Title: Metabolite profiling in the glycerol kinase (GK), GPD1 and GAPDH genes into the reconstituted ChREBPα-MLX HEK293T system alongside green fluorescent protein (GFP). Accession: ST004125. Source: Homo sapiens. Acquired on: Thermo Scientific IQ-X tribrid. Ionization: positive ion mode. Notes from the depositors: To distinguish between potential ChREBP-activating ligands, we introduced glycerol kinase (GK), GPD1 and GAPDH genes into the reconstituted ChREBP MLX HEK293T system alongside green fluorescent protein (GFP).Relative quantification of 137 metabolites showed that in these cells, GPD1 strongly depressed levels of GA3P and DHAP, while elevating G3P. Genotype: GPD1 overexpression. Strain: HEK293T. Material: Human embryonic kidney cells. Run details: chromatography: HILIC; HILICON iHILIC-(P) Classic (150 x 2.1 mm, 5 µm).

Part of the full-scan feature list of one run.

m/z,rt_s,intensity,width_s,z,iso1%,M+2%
298.186,109,1.1e5,6,-,-,-
303.181,109,8.9e4,15,-,-,-
353.158,109,8.0e4,10,-,-,-
287.149,110,5.5e5,7,-,-,-
180.102,110,5.4e5,6,-,-,-
259.154,110,4.0e5,9,-,-,-
201.112,110,3.8e5,9,-,-,-
466.330,110,3.2e5,6,-,-,-
185.117,110,2.5e5,13,-,-,-
127.075,110,2.2e5,9,-,-,-
331.176,110,2.1e5,6,-,-,-
332.164,110,2.1e5,6,-,-,-
275.149,110,2.1e5,6,-,-,-
252.144,110,2.0e5,6,-,-,-
362.218,110,2.0e5,12,-,-,-
173.117,110,2.0e5,9,-,-,-
187.097,110,1.7e5,12,-,-,-
228.123,110,1.6e5,7,-,-,-
317.196,110,1.4e5,7,-,-,-
231.159,110,1.4e5,6,-,-,-
289.201,110,1.3e5,7,-,-,-
334.223,110,1.2e5,7,-,-,-
369.132,110,9.6e4,6,-,-,-
297.110,110,8.7e4,10,-,-,-
264.181,110,8.5e4,13,-,-,-
120.081,110,7.9e4,6,-,-,-
464.314,112,5.8e5,6,-,-,-
254.160,112,3.0e5,7,-,-,-
259.170,112,2.9e5,6,-,-,-
334.187,112,2.6e5,15,-,-,-
202.108,112,2.4e5,7,-,-,-
167.070,112,2.3e5,9,-,-,-
526.294,112,2.3e5,6,-,-,-
402.234,112,2.2e5,6,-,-,-
158.081,112,2.2e5,6,-,-,-
314.208,112,2.1e5,9,-,-,-
246.134,112,1.9e5,13,-,-,-
288.145,112,1.8e5,18,-,-,-
285.133,112,1.7e5,21,-,-,-
385.245,112,1.6e5,9,-,-,-
97.101,112,1.4e5,9,-,-,-
345.191,112,1.4e5,9,-,-,-
325.105,112,1.3e5,9,-,-,-
237.124,112,1.2e5,7,-,-,-
295.166,112,1.1e5,7,-,-,-
214.144,112,9.8e4,6,-,-,-
224.128,112,9.8e4,7,-,-,-
274.176,112,9.2e4,10,-,-,-
271.118,112,8.4e4,15,-,-,-
129.055,112,8.0e4,7,-,-,-
318.155,112,8.0e4,7,-,-,-
358.197,112,7.7e4,13,-,-,-
265.122,112,7.6e4,9,-,-,-
173.081,112,6.8e4,7,-,-,-
502.293,113,6.1e5,6,1,29,-
675.544,113,5.0e5,6,1,44,-
225.149,113,4.9e5,18,-,-,-
207.138,113,4.7e5,16,-,-,-
268.176,113,3.8e5,6,-,-,-
117.091,113,3.8e5,6,-,-,-
261.170,113,3.3e5,7,-,-,-
302.171,113,3.2e5,7,-,-,-
276.145,113,2.3e5,15,-,-,-
127.056,113,1.8e5,6,-,-,-
213.124,113,1.6e5,9,-,-,-
278.197,113,1.5e5,6,-,-,-
232.118,113,1.4e5,10,-,-,-
149.096,113,1.3e5,18,-,-,-
281.096,113,1.3e5,5,-,-,-
360.192,113,1.3e5,16,-,-,-
171.065,113,1.2e5,6,-,-,-
143.107,113,1.0e5,18,-,-,-
303.217,113,6.7e4,9,-,-,-
218.103,113,5.5e4,6,-,-,-
432.281,115,4.5e5,6,-,-,-
223.154,115,4.0e5,7,-,-,-
163.112,115,2.9e5,9,-,-,-
156.138,115,2.5e5,6,-,-,-
188.128,115,1.9e5,10,-,-,-
131.070,115,1.3e5,18,-,-,-
250.988,115,1.3e5,16,-,-,-
200.128,115,1.2e5,9,-,-,-
220.155,115,7.2e4,6,-,-,-
359.230,115,7.0e4,7,-,-,-
203.139,116,5.3e5,7,-,-,-
358.208,116,4.7e5,7,-,-,-
202.087,116,3.8e5,6,-,-,-
328.187,116,1.1e5,13,-,-,-
247.154,116,1.0e5,10,-,-,-
158.118,116,8.7e4,8,-,-,-
239.106,116,8.0e4,9,-,-,-
294.155,116,7.5e4,8,-,-,-
203.128,116,7.4e4,8,-,-,-
217.144,116,5.7e4,6,-,-,-
212.129,116,5.2e4,23,-,-,-
327.202,118,6.0e5,6,-,-,-
192.069,118,5.4e5,6,-,-,-
263.139,118,5.0e5,12,1,19,-
452.278,118,3.8e5,8,-,-,-
176.092,118,3.1e5,7,-,-,-
426.359,118,2.1e5,6,-,-,-
208.064,118,2.0e5,9,-,-,-
179.128,118,2.0e5,6,-,-,-
198.113,118,1.8e5,8,-,-,-
244.118,118,1.2e5,9,-,-,-
152.107,118,1.1e5,6,-,-,-
274.129,118,9.7e4,7,-,-,-
251.049,118,9.5e4,6,-,-,-
368.230,118,9.4e4,9,-,-,-
601.266,118,9.3e4,6,-,-,-
194.048,118,8.4e4,7,-,-,-
168.102,118,7.2e4,10,-,-,-
240.098,118,7.0e4,6,-,-,-
221.096,118,5.2e4,20,-,-,-
550.388,119,4.5e5,7,-,-,-
109.076,119,4.1e5,6,-,-,-
506.361,119,3.3e5,9,1,32,-
235.118,119,2.7e5,8,-,-,-
132.077,119,2.6e5,6,-,-,-
436.356,119,2.4e5,7,-,-,-
313.105,119,2.2e5,9,-,-,-
184.133,119,1.9e5,6,-,-,-
186.113,119,1.8e5,9,-,-,-
572.371,119,1.3e5,6,-,-,-
189.124,119,1.2e5,8,-,-,-
332.182,119,1.1e5,7,-,-,-
202.144,119,1.1e5,9,-,-,-
250.082,119,1.0e5,62,-,-,-
143.082,119,9.4e4,6,-,-,-
325.127,119,6.1e4,8,-,-,-
201.112,121,4.0e5,6,-,-,-
400.343,121,3.9e5,6,1,29,-
210.076,121,2.8e5,6,-,-,-
179.070,121,2.5e5,6,-,-,-
166.086,121,2.5e5,10,-,-,-
300.194,121,2.4e5,7,-,-,-
376.155,121,1.7e5,7,-,-,-
568.340,121,1.7e5,6,-,-,-
570.356,121,1.6e5,6,-,-,-
306.155,121,1.4e5,12,-,-,-
440.314,121,1.3e5,6,-,-,-
136.076,121,1.2e5,6,-,-,-
251.113,121,7.6e4,7,-,-,-
548.371,121,7.1e4,6,-,-,-
403.219,121,7.0e4,7,-,-,-
144.102,121,7.0e4,20,-,-,-
318.149,121,6.5e4,12,-,-,-
546.354,122,4.2e5,7,-,-,-
100.076,122,2.7e5,6,-,-,-
203.049,122,2.2e5,4,-,-,-
562.327,122,2.1e5,6,-,-,-
398.327,122,1.7e5,6,-,-,-
196.064,122,1.4e5,6,-,-,-
248.149,122,1.2e5,25,-,-,-
189.112,122,1.1e5,7,-,-,-
478.330,122,4.7e4,6,-,-,-
520.340,124,5.6e5,7,1,30,-
277.105,124,4.7e5,4,-,-,-
510.356,124,4.1e5,6,1,26,-
226.129,124,3.3e5,6,-,-,-
408.324,124,2.1e5,6,-,-,-
466.330,124,2.0e5,7,-,-,-
138.055,124,1.4e5,6,-,-,-
107.070,124,1.1e5,10,-,-,-
245.175,124,6.2e4,9,-,-,-
200.092,124,6.0e4,14,-,-,-
205.144,124,5.6e4,9,-,-,-
327.121,124,4.7e4,9,-,-,-
372.312,125,6.5e5,7,1,26,-
282.279,125,5.6e5,7,1,24,-
508.340,125,3.3e5,6,1,33,-
330.203,125,2.5e5,15,1,20,-
165.113,125,1.5e5,12,-,-,-
223.108,125,1.4e5,9,-,-,-
122.071,125,9.8e4,13,-,-,-
275.106,125,7.5e4,12,-,-,-
192.160,125,7.1e4,7,-,-,-
117.102,125,6.4e4,12,-,-,-
240.181,127,6.6e5,6,-,-,-
150.055,127,4.7e5,8,-,-,-
114.091,127,4.4e5,6,-,-,-
124.076,127,3.4e5,9,-,-,-
298.274,127,3.3e5,8,-,-,-
174.113,127,3.3e5,12,-,-,-
182.081,127,3.2e5,8,-,-,-
516.307,127,2.5e5,6,-,-,-
532.281,127,2.5e5,6,-,-,-
176.038,127,2.4e5,8,-,-,-
370.296,127,1.7e5,6,-,-,-
216.077,127,1.2e5,6,-,-,-
131.016,127,1.1e5,8,-,-,-
102.037,127,1.0e5,8,-,-,-
233.150,128,4.4e5,8,1,10,-
160.076,128,3.2e5,6,-,-,-
172.097,128,2.8e5,8,-,-,-
184.097,128,2.4e5,8,-,-,-
205.064,128,2.1e5,5,-,-,-
98.060,128,1.9e5,6,-,-,-
504.343,128,1.8e5,6,-,-,-
229.118,128,1.8e5,8,-,-,-
